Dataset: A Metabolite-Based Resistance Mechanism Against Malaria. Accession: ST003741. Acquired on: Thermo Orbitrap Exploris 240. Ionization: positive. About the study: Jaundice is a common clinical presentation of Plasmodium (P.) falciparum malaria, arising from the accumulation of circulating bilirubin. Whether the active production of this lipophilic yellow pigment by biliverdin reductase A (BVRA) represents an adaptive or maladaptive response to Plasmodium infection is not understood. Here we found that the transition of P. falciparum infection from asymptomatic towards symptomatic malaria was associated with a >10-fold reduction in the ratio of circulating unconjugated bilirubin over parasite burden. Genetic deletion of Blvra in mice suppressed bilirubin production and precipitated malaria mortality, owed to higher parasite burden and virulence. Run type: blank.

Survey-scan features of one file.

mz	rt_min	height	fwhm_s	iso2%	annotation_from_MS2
75.100	0.04	6.0e5	3	-
167.154	0.04	3.1e5	3	-
74.096	0.04	1.3e5	6	-
60.044	0.21	6.8e5	7	-
74.096	0.37	1.1e6	24	-
60.044	0.51	6.9e5	4	-
60.044	0.62	6.6e5	14	-
74.096	0.71	1.2e6	5	-
708.510	0.71	1.2e6	4	13
702.212	0.71	1.8e5	5	50
530.346	0.72	7.3e6	5	6	C31H48NO6+
680.479	0.72	9.4e5	5	10
647.457	0.72	6.3e5	5	11
663.452	0.72	5.2e5	5	10
554.175	0.72	3.3e5	4	30
628.193	0.72	3.1e5	5	35
556.342	0.72	2.1e5	4	-
528.311	0.72	2.0e5	5	-
558.377	0.72	1.6e5	4	-
776.230	0.72	1.1e5	5	-
502.315	0.74	1.3e7	5	5	C29H44NO6+
485.289	0.74	1.0e7	5	5	C29H41O6+
507.270	0.74	1.5e6	5	8
543.342	0.74	1.2e6	5	7	C31H47N2O6+
523.244	0.74	8.3e5	5	-
529.326	0.74	5.9e5	5	-
378.357	0.74	4.2e5	8	-
674.461	0.74	2.1e5	5	-
379.247	0.74	1.5e5	5	-
133.101	0.74	1.3e5	5	-
544.362	0.74	1.2e5	5	-
511.285	0.74	1.2e5	5	-
840.577	0.74	1.1e5	5	-
350.326	0.75	8.9e6	5	2
333.299	0.75	2.3e6	5	2
686.572	0.75	2.0e6	5	9	DG 40:6, C43H72O5 [M+NH4]+
691.527	0.75	1.5e6	5	7
336.310	0.75	1.1e6	5	-
714.603	0.75	1.0e6	5	13	DG 42:6, C45H76O5 [M+NH4]+
719.558	0.75	6.6e5	4	9
